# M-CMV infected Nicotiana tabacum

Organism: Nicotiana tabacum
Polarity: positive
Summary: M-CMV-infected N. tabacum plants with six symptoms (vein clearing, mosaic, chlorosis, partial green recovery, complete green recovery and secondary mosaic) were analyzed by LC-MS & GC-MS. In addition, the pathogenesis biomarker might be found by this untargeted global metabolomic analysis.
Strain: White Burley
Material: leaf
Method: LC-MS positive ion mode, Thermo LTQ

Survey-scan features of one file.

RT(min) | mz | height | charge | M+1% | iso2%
5.62 | 90.8 | 2.2e5 | - | - | -
5.62 | 122.6 | 1.8e5 | - | - | -
5.62 | 790.5 | 1.6e5 | - | - | -
5.62 | 880.2 | 1.3e5 | 1 | 61 | -
5.62 | 721.8 | 8.8e4 | 1 | 65 | -
5.62 | 863.8 | 8.3e4 | 1 | 42 | -
5.62 | 159.0 | 7.8e4 | - | - | -
5.63 | 496.5 | 1.1e5 | 1 | 31 | -
5.63 | 518.5 | 9.3e4 | 1 | 21 | -
5.63 | 346.2 | 8.2e4 | - | - | -
5.63 | 699.7 | 1.9e5 | - | - | -
5.63 | 372.3 | 9.0e4 | 1 | 32 | -
5.65 | 959.8 | 1.9e6 | 1 | 50 | 18
5.65 | 954.4 | 5.7e5 | 1 | 55 | 16
5.66 | 444.3 | 2.5e5 | 1 | 30 | 6
5.66 | 372.3 | 8.9e4 | - | - | -
5.67 | 536.2 | 2.1e5 | 1 | 52 | -
5.68 | 700.6 | 2.6e5 | - | - | -
5.68 | 538.2 | 9.1e4 | 1 | 36 | 14
5.68 | 412.3 | 2.6e5 | 1 | 26 | 5
5.71 | 601.6 | 1.2e5 | 1 | 42 | -
5.72 | 256.3 | 2.7e5 | 1 | 19 | -
5.72 | 829.7 | 1.4e5 | 1 | 64 | -
5.72 | 305.4 | 1.2e5 | - | - | -
5.72 | 278.5 | 8.3e4 | - | - | -
5.73 | 306.1 | 5.8e5 | 1 | 19 | 5
5.73 | 289.4 | 1.3e5 | 1 | 31 | -
5.73 | 311.4 | 9.4e4 | 1 | 28 | -
5.73 | 271.3 | 8.9e4 | - | - | -
5.74 | 880.8 | 9.9e4 | - | - | -
5.76 | 282.4 | 8.5e4 | 1 | 26 | -
5.77 | 348.2 | 3.4e6 | 1 | 21 | 3
5.77 | 683.0 | 2.5e6 | 1 | 34 | 7
5.77 | 353.4 | 1.2e6 | 1 | 23 | 3
5.77 | 681.9 | 2.7e5 | - | - | -
5.77 | 331.3 | 1.5e5 | 1 | 24 | -
5.77 | 421.1 | 8.2e4 | - | - | -
5.82 | 96.1 | 2.8e5 | - | - | -
5.82 | 779.8 | 1.2e5 | 1 | 50 | -
5.85 | 95.7 | 1.2e5 | - | - | -
5.85 | 771.7 | 4.0e5 | 1 | 50 | 17
5.85 | 766.4 | 2.0e5 | 1 | 47 | 14
5.86 | 429.5 | 9.6e4 | 1 | 35 | -
5.87 | 813.8 | 1.3e5 | 1 | 50 | 21
5.88 | 775.8 | 1.7e5 | 1 | 45 | -
5.92 | 551.5 | 2.3e5 | 1 | 39 | 11
5.92 | 880.0 | 8.0e4 | - | - | -
5.93 | 568.6 | 1.3e5 | 1 | 48 | 11
5.93 | 599.5 | 1.2e5 | 1 | 50 | 21
5.93 | 811.8 | 9.8e4 | 1 | 65 | -
5.96 | 680.2 | 1.7e5 | 1 | 45 | -
5.96 | 939.9 | 1.5e5 | 1 | 47 | 19
5.96 | 663.6 | 1.3e5 | 1 | 41 | 22
5.97 | 284.4 | 2.3e5 | 1 | 20 | 6
5.99 | 791.7 | 3.8e5 | - | - | -
6.00 | 391.2 | 3.1e5 | 1 | 28 | 7
6.00 | 792.4 | 3.1e6 | 1 | 46 | 13
6.02 | 797.8 | 2.0e6 | 1 | 48 | 14
6.02 | 388.1 | 1.2e5 | 1 | 30 | -
6.02 | 775.8 | 1.8e5 | 1 | 48 | -
6.02 | 737.8 | 1.5e5 | - | - | -
6.03 | 376.3 | 4.7e6 | 1 | 21 | 3
6.03 | 739.0 | 4.2e6 | 1 | 30 | 6
6.03 | 381.4 | 1.1e6 | 1 | 26 | 4
6.03 | 359.3 | 1.7e5 | 1 | 29 | -
6.03 | 736.9 | 1.4e5 | - | - | -
6.03 | 770.4 | 1.2e5 | 1 | 56 | 28
6.03 | 714.4 | 1.2e5 | 1 | 38 | 18
6.05 | 95.6 | 1.0e5 | - | - | -
6.07 | 801.8 | 2.3e5 | - | - | -
6.08 | 593.6 | 9.0e4 | 1 | 38 | -
6.11 | 827.0 | 1.2e5 | 1 | 75 | -
6.11 | 805.5 | 2.0e7 | 1 | 55 | -
6.11 | 395.3 | 1.2e7 | 1 | 25 | 5
6.11 | 811.1 | 7.1e6 | 1 | 39 | -
6.11 | 417.5 | 5.4e5 | 1 | 28 | 5
6.11 | 802.9 | 5.2e5 | - | - | -
6.11 | 826.4 | 2.7e5 | - | - | -
6.11 | 790.5 | 2.4e5 | - | - | -
6.11 | 409.2 | 1.6e5 | - | - | -
6.11 | 714.3 | 1.2e5 | 1 | 24 | -
6.12 | 804.9 | 9.1e6 | - | - | -
6.12 | 411.7 | 1.5e6 | 1 | 16 | -
6.12 | 810.2 | 6.4e5 | - | - | -
6.15 | 796.4 | 1.3e5 | - | - | -
6.15 | 612.4 | 1.1e5 | 1 | 40 | 17
6.15 | 589.6 | 9.7e4 | 1 | 44 | 13
6.15 | 965.9 | 1.2e5 | 1 | 57 | 25
6.17 | 890.5 | 8.3e4 | - | - | -
6.18 | 610.4 | 6.0e5 | 1 | 34 | -
6.19 | 96.2 | 3.4e5 | - | - | -
6.19 | 903.9 | 7.8e4 | - | - | -
6.22 | 931.7 | 4.3e5 | 1 | 47 | 18
6.22 | 926.5 | 3.1e5 | 1 | 58 | 22
6.23 | 700.6 | 1.4e5 | 1 | 51 | -
6.25 | 160.9 | 1.2e5 | - | - | -
6.25 | 742.4 | 9.2e4 | 1 | 50 | 25
6.25 | 769.5 | 1.5e5 | 1 | 35 | 15
6.25 | 764.4 | 1.4e5 | 1 | 64 | -
6.25 | 699.7 | 8.2e4 | - | - | -
